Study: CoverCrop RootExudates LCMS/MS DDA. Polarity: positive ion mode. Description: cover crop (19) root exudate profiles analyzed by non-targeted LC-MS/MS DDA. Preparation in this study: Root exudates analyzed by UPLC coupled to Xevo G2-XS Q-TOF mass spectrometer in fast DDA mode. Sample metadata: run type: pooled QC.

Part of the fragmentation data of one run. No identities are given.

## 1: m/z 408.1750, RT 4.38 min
M/Z | Relative
:-: | :-:
136.0755 | 9999
114.0534 | 3591
165.0573 | 2717
119.0497 | 2712
120.0801 | 2678
146.0612 | 2588
183.1470 | 2472
261.1233 | 2265
123.0454 | 1821
70.0658 | 1655
233.1339 | 1443
234.1127 | 1435
136.0869 | 1337
182.0804 | 1322
114.0622 | 1290
147.0460 | 1162
211.1467 | 911
233.1210 | 821

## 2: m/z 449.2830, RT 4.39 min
M/Z | Relative
:-: | :-:
391.1906 | 9999

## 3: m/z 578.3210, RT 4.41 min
M/Z | Relative
:-: | :-:
103.0393 | 9999
133.0885 | 8954
177.1115 | 3738
133.0817 | 3029
89.0572 | 2995
88.0449 | 2752
561.2210 | 2752
560.3382 | 2676
133.0980 | 2535
328.6682 | 2272
175.1023 | 2147
323.1713 | 2147
386.1758 | 1943
263.2083 | 1793
226.1208 | 1642
131.0688 | 1482
104.0451 | 1464
127.0418 | 1439

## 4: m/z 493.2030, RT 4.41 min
M/Z | Relative
:-: | :-:
348.2279 | 9999
336.2300 | 9648
435.2328 | 5888
281.1439 | 3144
120.0799 | 3021
349.2282 | 2959
293.1539 | 2897
372.7512 | 2651
389.2450 | 2651
476.2708 | 2616
261.1323 | 2467
179.1016 | 2281
449.2395 | 2066
187.1034 | 2004
351.1240 | 1972
374.1909 | 1912
330.2244 | 1758
365.2647 | 1758

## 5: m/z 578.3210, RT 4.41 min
M/Z | Relative
:-: | :-:
103.0388 | 9999
133.0875 | 8750
147.0697 | 6128
561.2463 | 5117
560.2139 | 4342
428.2641 | 4284
289.0155 | 3630
89.0595 | 3451
298.1709 | 3331
190.1686 | 3214
206.0814 | 3154
462.0902 | 3093
466.8173 | 3035
278.0922 | 2975
350.2103 | 2916
204.0737 | 2856
548.3867 | 2856
339.2102 | 2797

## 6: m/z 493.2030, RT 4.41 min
M/Z | Relative
:-: | :-:
348.2309 | 9999
435.2328 | 4320
369.1801 | 3005
336.2248 | 2731
349.2354 | 2567
293.1438 | 2115
223.1469 | 2012
336.2376 | 1757
281.1476 | 1639
316.1998 | 1336
161.1005 | 1315
289.1022 | 1211
261.0910 | 1189
283.1687 | 1189
347.1501 | 1149
293.0728 | 1107
261.1278 | 1065
361.1437 | 1065

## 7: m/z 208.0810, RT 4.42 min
M/Z | Relative
:-: | :-:
193.0894 | 9999
84.9618 | 7510
165.0714 | 3836
192.0838 | 1570
152.0603 | 1498
166.0773 | 1419
194.0961 | 1240
191.0728 | 1039
152.0712 | 960
192.0739 | 893
191.0860 | 892
105.0761 | 780
206.0990 | 748
153.0676 | 703
91.0544 | 690
178.0666 | 587
181.1014 | 529

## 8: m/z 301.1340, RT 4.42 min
M/Z | Relative
:-: | :-:
286.0482 | 9999
121.1008 | 2157
117.0727 | 1592
91.0543 | 1426
258.0623 | 1324
131.0873 | 1269
258.0513 | 1060
135.1194 | 1042
173.0935 | 1042
163.1134 | 1037
93.0713 | 1019
111.0426 | 1017
220.1399 | 942
79.0545 | 892
287.0591 | 885
145.0989 | 851
145.1090 | 847
67.0550 | 826

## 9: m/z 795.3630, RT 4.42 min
M/Z | Relative
:-: | :-:
735.3356 | 9999
736.3381 | 3938
795.3673 | 2715

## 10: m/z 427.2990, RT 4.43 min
M/Z | Relative
:-: | :-:
114.0914 | 9999
227.1759 | 5805
279.2069 | 1481
244.2052 | 964
184.1325 | 921
228.1623 | 871
209.1653 | 804
228.1801 | 584
131.1154 | 576
144.0697 | 575
138.0924 | 568
115.0952 | 543
96.0820 | 455
166.1245 | 446
410.2993 | 395
138.1269 | 392
297.2321 | 351
226.1921 | 332

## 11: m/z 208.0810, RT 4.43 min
M/Z | Relative
:-: | :-:
193.0891 | 9999
84.9591 | 6926
192.0810 | 2122
194.0948 | 1676
84.9667 | 1228
165.0778 | 1174
152.0605 | 1127
206.0976 | 1056
166.0736 | 917
165.0701 | 840
191.0729 | 745
91.0555 | 698
192.0953 | 627
175.0972 | 581
181.0854 | 517
152.1122 | 501
115.0539 | 486
121.1009 | 454

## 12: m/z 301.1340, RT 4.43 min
M/Z | Relative
:-: | :-:
286.0466 | 9999
287.0497 | 2290
258.0533 | 1990
209.0511 | 1194
93.0719 | 1054
119.0858 | 1021
145.0999 | 1013
219.1510 | 873
284.1718 | 843
121.1012 | 766
131.0831 | 708
258.1847 | 700
117.0760 | 646
107.0520 | 642
163.1183 | 626
220.1383 | 568
155.0872 | 552
175.1387 | 527

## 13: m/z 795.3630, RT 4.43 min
M/Z | Relative
:-: | :-:
735.3347 | 9999
736.3380 | 3945
795.3685 | 2457

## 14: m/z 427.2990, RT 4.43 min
M/Z | Relative
:-: | :-:
114.0919 | 9999
227.1769 | 6064
244.2057 | 1276
166.1250 | 1224
184.1339 | 1169
279.2069 | 1044
228.1615 | 743
131.1194 | 682
410.3022 | 558
226.1897 | 550
209.1649 | 521
228.1775 | 464
297.2213 | 395
224.1444 | 378
209.1740 | 340
138.0969 | 309

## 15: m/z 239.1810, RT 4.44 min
M/Z | Relative
:-: | :-:
112.1140 | 9999
100.1116 | 5883
157.1395 | 3801
112.1072 | 3147
157.1304 | 2558
83.0885 | 2308
91.0546 | 1411
100.1216 | 1374
95.0922 | 1246
193.1090 | 1113
135.0815 | 1009
158.1368 | 951
139.0826 | 926
108.0969 | 764
153.0659 | 764
163.0854 | 764
167.0763 | 764
101.1147 | 731

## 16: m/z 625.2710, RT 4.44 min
M/Z | Relative
:-: | :-:
221.0921 | 9999
206.1176 | 9516
178.1228 | 2837
120.0812 | 2201
426.2041 | 1614
222.0962 | 1286
146.0609 | 1041
207.1190 | 641
149.0973 | 536
207.1294 | 454
427.2160 | 317

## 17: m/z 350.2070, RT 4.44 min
M/Z | Relative
:-: | :-:
333.1764 | 9999
112.1114 | 9820
309.1661 | 9641
83.0867 | 8566
291.1532 | 8430
203.1007 | 8330
55.0560 | 7972
333.2708 | 7259
111.0817 | 6901
136.0806 | 6425
197.1764 | 6425
150.0516 | 6307
178.1004 | 5830
207.0800 | 5830
333.1353 | 5569
152.0777 | 5472
237.1140 | 5472
293.1358 | 5354

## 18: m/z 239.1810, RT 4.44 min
M/Z | Relative
:-: | :-:
112.1110 | 9999
100.1120 | 7363
157.1334 | 5551
112.1173 | 5537
83.0866 | 3198
81.0757 | 1164
55.0605 | 1114
130.0616 | 1061
115.0584 | 831
224.1173 | 806
193.1674 | 729
166.1343 | 665
109.1000 | 652
137.0554 | 588
190.1220 | 576
168.0819 | 563
176.0519 | 563
105.0705 | 524

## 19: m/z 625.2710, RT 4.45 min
M/Z | Relative
:-: | :-:
206.1182 | 9999
221.0922 | 7548
178.1240 | 2119
120.0797 | 1243
426.2068 | 1023
207.1208 | 854
222.0961 | 677
146.0613 | 449
149.0947 | 363

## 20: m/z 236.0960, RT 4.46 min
M/Z | Relative
:-: | :-:
208.1331 | 9999
190.1225 | 6357
175.0974 | 5151
175.1059 | 2232
151.0542 | 1599
150.0542 | 1587
209.1372 | 1446
180.1013 | 1155
122.0661 | 1087
94.0643 | 1016
105.0702 | 1004
122.0575 | 980
162.1262 | 977
93.0755 | 944
124.0776 | 939
174.0937 | 856
132.0813 | 850
136.0819 | 825

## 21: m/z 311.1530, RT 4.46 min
M/Z | Relative
:-: | :-:
293.1695 | 9999
275.1618 | 7704
293.1804 | 7504
235.1274 | 5008
253.1422 | 4873
248.2149 | 2344
237.1126 | 2022
294.1795 | 1895
149.0979 | 1688
83.0888 | 1555
156.0700 | 1368
139.0817 | 1350
251.1711 | 1293
94.0729 | 1275
267.1582 | 1125
93.0765 | 1068
252.1196 | 1068
162.1001 | 994

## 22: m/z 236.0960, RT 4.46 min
M/Z | Relative
:-: | :-:
208.1368 | 9999
190.1241 | 8158
175.1035 | 5014
164.0715 | 1763
175.0945 | 1545
150.0554 | 1090
112.9832 | 1072
121.0330 | 1054
93.0745 | 945
119.0869 | 854
117.0713 | 835
133.0830 | 818
115.0545 | 799
176.0827 | 799
105.0728 | 781
145.1064 | 781
132.0484 | 763
163.0923 | 763

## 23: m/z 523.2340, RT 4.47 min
M/Z | Relative
:-: | :-:
452.1813 | 9999
279.1347 | 4780
259.1092 | 3335
506.2318 | 2326
453.1850 | 2114
245.1260 | 1590
367.1650 | 1457
227.1185 | 1448
70.0654 | 1037
507.2387 | 801
408.1906 | 660
523.2377 | 595
280.1405 | 563
271.1114 | 519
228.1043 | 511
409.1776 | 424
260.1148 | 377
188.1062 | 373

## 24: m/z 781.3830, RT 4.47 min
M/Z | Relative
:-: | :-:
721.3560 | 9999
722.3600 | 4401
781.3896 | 2041

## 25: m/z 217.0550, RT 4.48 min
M/Z | Relative
:-: | :-:
171.0819 | 9999
128.0605 | 6196
128.0687 | 3274
153.0702 | 3005
152.0612 | 2612
133.0652 | 2138
157.0671 | 1789
107.0506 | 1363
161.0625 | 1324
161.0983 | 1258
131.0892 | 1222
172.0837 | 1196
129.0690 | 1169
127.0567 | 1124
160.0536 | 1089
131.0493 | 1030
146.0790 | 871
159.0828 | 843

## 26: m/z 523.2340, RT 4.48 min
M/Z | Relative
:-: | :-:
452.1815 | 9999
279.1348 | 4465
259.1083 | 3095
506.2311 | 1929
453.1834 | 1610
245.1291 | 1479
70.0659 | 1210
367.1664 | 1185
227.1186 | 1179
408.1927 | 1007
188.1079 | 600
243.1142 | 542
228.0994 | 505
507.2333 | 450
260.1078 | 439
280.1372 | 398
231.1161 | 338

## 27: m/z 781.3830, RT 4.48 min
M/Z | Relative
:-: | :-:
721.3562 | 9999
722.3591 | 3506
781.3885 | 1899

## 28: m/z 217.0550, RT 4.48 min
M/Z | Relative
:-: | :-:
171.0810 | 9999
128.0617 | 6225
153.0712 | 2641
141.0722 | 1974
152.0631 | 1809
161.0982 | 1618
172.0839 | 1578
143.0902 | 1543
107.0502 | 1427
129.0683 | 1368
127.0535 | 1301
160.0498 | 1222
131.0539 | 1216
174.0656 | 1147
161.0632 | 1130
115.0614 | 1084
157.0683 | 983
131.0453 | 931

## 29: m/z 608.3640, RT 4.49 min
M/Z | Relative
:-: | :-:
133.0860 | 9999
89.0604 | 4245
177.1120 | 3520
591.3571 | 1418
221.1389 | 651
591.3788 | 481
178.1144 | 403
131.0697 | 347
219.1231 | 332

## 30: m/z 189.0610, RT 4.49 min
M/Z | Relative
:-: | :-:
174.0693 | 9999
128.0621 | 9926
131.0494 | 8090
160.0491 | 7055
132.0573 | 5278
115.0528 | 4597
145.0627 | 4038
127.0556 | 3906
133.0615 | 3872
107.0538 | 3676
152.0609 | 3222
105.0718 | 3178
91.0534 | 2900
133.0690 | 2727
171.0777 | 2478
161.0610 | 2439
160.0568 | 2276
146.0868 | 1776

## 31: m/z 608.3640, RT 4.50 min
M/Z | Relative
:-: | :-:
133.0860 | 9999
608.3728 | 7958
89.0599 | 3955
177.1128 | 3654
591.3576 | 1899
221.1372 | 740
131.0726 | 577
89.0676 | 527
134.0925 | 398
265.1628 | 364
309.1964 | 316

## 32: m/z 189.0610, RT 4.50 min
M/Z | Relative
:-: | :-:
132.0571 | 9999
128.0612 | 9560
131.0530 | 9130
160.0525 | 6840
91.0562 | 6332
146.0737 | 6176
107.0514 | 5717
153.0720 | 5117
133.0645 | 4838
145.0654 | 4130
105.0686 | 3418
103.0546 | 3254
174.0720 | 2954
117.0708 | 2939
152.0613 | 2834
171.0846 | 2702
143.0831 | 2524
141.0785 | 2350

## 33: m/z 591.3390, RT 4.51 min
M/Z | Relative
:-: | :-:
133.0855 | 9999
89.0588 | 3723
177.1131 | 2956
89.0646 | 2463
591.3465 | 1335
87.0487 | 737
134.0892 | 493
574.3683 | 439
573.3766 | 376
303.1453 | 371
333.2359 | 361
117.0558 | 346
321.0776 | 346
518.8255 | 332
555.3292 | 312

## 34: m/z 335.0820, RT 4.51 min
M/Z | Relative
:-: | :-:
129.0535 | 9999
277.0655 | 6882
231.0956 | 5409
100.1166 | 5279
114.0916 | 4772
215.0631 | 4538
316.9645 | 4471
190.1274 | 4219
318.2101 | 4055
147.0497 | 3869
174.0983 | 3164
277.0784 | 3014
190.1580 | 2944
122.0615 | 2762
219.2611 | 2762
269.0557 | 2762
257.2115 | 2612
209.1350 | 2563

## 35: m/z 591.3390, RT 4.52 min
M/Z | Relative
:-: | :-:
133.0869 | 9999
89.0579 | 4050
89.0641 | 2954
177.1128 | 1675
87.0442 | 633
175.1005 | 421
333.2539 | 367
131.0730 | 323
117.0534 | 305

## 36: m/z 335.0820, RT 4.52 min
M/Z | Relative
:-: | :-:
129.0532 | 9999
277.0712 | 8829
173.0547 | 8429
115.0116 | 5660
173.0457 | 5560
215.0617 | 3998
318.2099 | 3880
105.0706 | 3840
121.1054 | 3641
193.1355 | 3325
147.0821 | 3127
188.1337 | 2968
151.0007 | 2692
121.0337 | 2374
159.0980 | 2374
289.1326 | 2374
275.1759 | 2295
289.1118 | 2215

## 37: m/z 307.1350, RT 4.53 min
M/Z | Relative
:-: | :-:
290.2222 | 9999
180.1408 | 9600
226.1455 | 8231
123.0893 | 8121
226.0756 | 7789
290.2054 | 7546
112.0772 | 6995
121.1028 | 6983
131.0840 | 6815
221.0884 | 6639
148.1195 | 6232
162.1258 | 6107
89.0618 | 5931
166.0900 | 5931
249.0981 | 5931
105.0674 | 5488
293.1393 | 5488
114.0940 | 5050

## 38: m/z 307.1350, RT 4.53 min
M/Z | Relative
:-: | :-:
196.1295 | 9999
290.2052 | 9762
100.1155 | 6598
144.0698 | 6476
119.0823 | 4535
187.1196 | 4278
122.0566 | 4249
247.1378 | 3917
213.0725 | 3813
196.1542 | 3615
218.1697 | 3505
148.1183 | 3450
262.2216 | 3328
236.1667 | 3246
105.0692 | 3118
272.2036 | 3040
96.0402 | 2989
290.2196 | 2893

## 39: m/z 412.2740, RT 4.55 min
M/Z | Relative
:-: | :-:
114.0906 | 9999
100.1106 | 3222
114.0963 | 2966
268.2173 | 2624
355.1339 | 2622
155.1271 | 2461
213.1951 | 2224
210.1445 | 2168
210.1541 | 2054
127.0919 | 2021
209.1236 | 1700
326.2714 | 1481
212.1765 | 1401
395.1696 | 1361
135.1326 | 1321
100.1187 | 1294
275.2011 | 1285
220.1299 | 1280

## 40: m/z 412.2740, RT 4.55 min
M/Z | Relative
:-: | :-:
114.0926 | 9999
268.2131 | 3293
155.1335 | 3244
210.1517 | 3210
326.2794 | 2619
209.1685 | 2346
395.1567 | 2167
355.1783 | 2063
100.1167 | 1736
336.2325 | 1598
227.1741 | 1498
221.1239 | 1380
266.1822 | 1348
148.1285 | 1243
343.3219 | 1214
266.7130 | 1182
135.1168 | 1148
268.7131 | 1148

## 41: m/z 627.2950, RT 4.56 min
M/Z | Relative
:-: | :-:
221.0916 | 9999
120.0817 | 3219
208.1345 | 1811
446.2303 | 1165
146.0608 | 1058
222.0961 | 714
353.1844 | 600
327.2081 | 551
428.2192 | 542
180.1398 | 542
226.1430 | 460
177.1037 | 361

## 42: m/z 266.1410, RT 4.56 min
M/Z | Relative
:-: | :-:
220.1698 | 9999
162.1280 | 9023
248.1645 | 1158
221.1739 | 1132
190.1235 | 1058
163.1334 | 729
202.1585 | 677
147.1061 | 465
140.0692 | 365
136.0796 | 342

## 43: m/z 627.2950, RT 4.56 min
M/Z | Relative
:-: | :-:
221.0920 | 9999
120.0806 | 2741
446.2318 | 1559
208.1338 | 1456
146.0603 | 885
428.2210 | 515
353.1833 | 483
222.0936 | 459
151.1134 | 451
226.1457 | 446
222.1038 | 434
447.2335 | 362
180.1383 | 356
327.2046 | 320

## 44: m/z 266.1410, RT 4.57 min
M/Z | Relative
:-: | :-:
220.1691 | 9999
162.1279 | 8412
248.1656 | 1349
190.1229 | 1011
221.1726 | 731
163.1306 | 577
202.1604 | 557
140.0702 | 422
136.0774 | 403
147.1026 | 353

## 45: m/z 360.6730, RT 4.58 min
M/Z | Relative
:-: | :-:
146.0600 | 9999
149.0958 | 4472
118.0657 | 3186
84.0809 | 1758
220.1705 | 1299
93.0705 | 1196
130.0871 | 1103
72.0800 | 931
245.1342 | 873
129.1017 | 850
119.0494 | 847
147.0618 | 790
147.1104 | 777
131.0918 | 774
91.0570 | 738
173.0952 | 731
120.0855 | 644
135.0724 | 630

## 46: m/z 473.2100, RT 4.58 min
M/Z | Relative
:-: | :-:
146.0600 | 9999
107.0494 | 2162
118.0663 | 1988
147.1116 | 1258
173.0939 | 958
100.1151 | 941
473.2094 | 693
120.0805 | 592
292.1688 | 578
147.0658 | 528
293.1775 | 487
129.1015 | 421
173.1133 | 359
120.0883 | 353
133.0885 | 334
417.2966 | 309
455.2034 | 308
427.2504 | 301

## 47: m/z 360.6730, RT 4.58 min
M/Z | Relative
:-: | :-:
146.0607 | 9999
118.0655 | 4348
149.0956 | 3430
84.0816 | 1366
91.0543 | 1110
93.0712 | 1044
130.0857 | 958
136.0760 | 907
147.1133 | 884
135.0696 | 878
72.0813 | 838
220.1705 | 807
107.0865 | 732
129.1021 | 695
79.0537 | 583
200.1086 | 555
292.1653 | 542
173.0905 | 519

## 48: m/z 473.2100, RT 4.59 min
M/Z | Relative
:-: | :-:
146.0597 | 9999
147.1134 | 2160
118.0675 | 1940
173.0918 | 1062
130.0858 | 780
107.0491 | 764
147.0625 | 755
84.0824 | 624
292.1657 | 602
129.1031 | 583
89.0689 | 478
456.2716 | 434
174.1565 | 404
128.0703 | 400
130.0932 | 390
271.1035 | 378
120.0858 | 374
118.0599 | 367

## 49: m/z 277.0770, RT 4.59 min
M/Z | Relative
:-: | :-:
121.0291 | 9999
189.0916 | 2209
171.0811 | 1258
123.0459 | 1077
217.0888 | 768
161.0970 | 739
122.0320 | 393
93.0321 | 388
107.0492 | 385
135.0814 | 377
95.0514 | 348
173.1015 | 305

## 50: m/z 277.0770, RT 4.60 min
M/Z | Relative
:-: | :-:
121.0287 | 9999
189.0932 | 3020
171.0811 | 1568
135.0806 | 774
123.0442 | 754
161.1030 | 552
122.0315 | 447
161.0946 | 427
93.0328 | 403

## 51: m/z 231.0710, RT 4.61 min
M/Z | Relative
:-: | :-:
189.0901 | 9999
157.0665 | 9530
173.0952 | 6962
158.0742 | 4738
171.0766 | 4094
172.0905 | 3984
161.0941 | 2922
185.0955 | 2920
170.0797 | 2761
144.0569 | 2697
145.0627 | 2057
133.0634 | 1998
146.0741 | 1804
174.0668 | 1493
153.0782 | 1489
159.0801 | 1461
172.0821 | 1446
131.0500 | 1290

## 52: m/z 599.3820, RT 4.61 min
M/Z | Relative
:-: | :-:
341.2439 | 9999
581.3928 | 9119
454.3279 | 8141
228.1595 | 6256
358.2720 | 3077
355.2215 | 2849
582.3960 | 2630
114.0922 | 2267
340.2633 | 2158
468.3199 | 1423
468.3019 | 1316
450.2968 | 1222
323.2359 | 1161
242.1403 | 1094
227.1802 | 1054
342.2449 | 1026
359.2729 | 968
245.1888 | 942

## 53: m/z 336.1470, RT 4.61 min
M/Z | Relative
:-: | :-:
193.0835 | 9999
201.0996 | 3270
131.0925 | 2650
177.0903 | 2020
277.1090 | 1843
86.1015 | 1818
208.1083 | 1792
262.1357 | 1767
262.1645 | 1388
162.0977 | 1313
107.0901 | 1287
179.1469 | 1262
120.0672 | 1237
173.0982 | 1237
287.1073 | 1186
121.1055 | 1176
136.0792 | 1161
141.1157 | 1161

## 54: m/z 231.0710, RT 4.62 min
M/Z | Relative
:-: | :-:
157.0658 | 9999
189.0916 | 8974
171.0793 | 6479
173.0919 | 4140
185.0960 | 4130
172.0872 | 3733
145.0642 | 3340
171.0869 | 3330
158.0710 | 2671
159.0769 | 2536
174.0695 | 2370
155.0885 | 2075
161.0967 | 2054
170.0775 | 2013
173.1006 | 1925
128.0624 | 1918
131.0524 | 1882
146.0778 | 1822

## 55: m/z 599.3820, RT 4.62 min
M/Z | Relative
:-: | :-:
581.3938 | 9999
341.2445 | 6298
454.3267 | 4475
468.3095 | 3554
358.2730 | 3527
228.1562 | 2710
228.1669 | 1950
582.3955 | 1379
114.0928 | 1325
355.2217 | 973
227.1761 | 848
340.2735 | 786
455.3274 | 758
436.3133 | 660
450.2926 | 646
563.3898 | 613
582.3797 | 605
342.2425 | 597

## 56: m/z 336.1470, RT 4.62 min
M/Z | Relative
:-: | :-:
193.0859 | 9999
231.1068 | 6548
209.0794 | 6445
249.1474 | 5494
276.2053 | 4331
115.0874 | 4125
114.0874 | 3660
147.0434 | 3505
161.0859 | 3248
165.0576 | 3145
237.0341 | 3094
173.0997 | 3043
231.1466 | 2983
152.1104 | 2887
145.0736 | 2784
227.2159 | 2784
193.0789 | 2747
201.1041 | 2733

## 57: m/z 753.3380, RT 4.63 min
M/Z | Relative
:-: | :-:
735.3350 | 9999
736.3387 | 4279
753.3465 | 1420
425.2066 | 307

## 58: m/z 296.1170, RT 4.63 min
M/Z | Relative
:-: | :-:
197.0438 | 9999
169.1332 | 5546
123.0649 | 5359
100.1179 | 5125
179.1046 | 4619
111.0456 | 4534
278.2212 | 4368
214.0809 | 4116
114.0891 | 3948
83.0809 | 3780
128.0212 | 3780
215.1329 | 3695
176.0741 | 3630
215.0904 | 3612
215.0457 | 3444
181.0893 | 3191
146.1122 | 3109
214.0731 | 3109

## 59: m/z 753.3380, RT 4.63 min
M/Z | Relative
:-: | :-:
735.3337 | 9999
736.3370 | 4296
753.3450 | 1583

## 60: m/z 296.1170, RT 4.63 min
M/Z | Relative
:-: | :-:
197.0422 | 9999
125.0637 | 8125
197.0535 | 6842
197.0657 | 5555
123.0802 | 5419
72.0851 | 4766
214.0838 | 4766
250.1844 | 4529
122.1003 | 4374
250.1948 | 4140
123.0870 | 4055
279.1224 | 3985
136.0735 | 3833
93.0753 | 3827
218.0511 | 3827
233.1533 | 3827
152.1197 | 3750
214.0197 | 3682
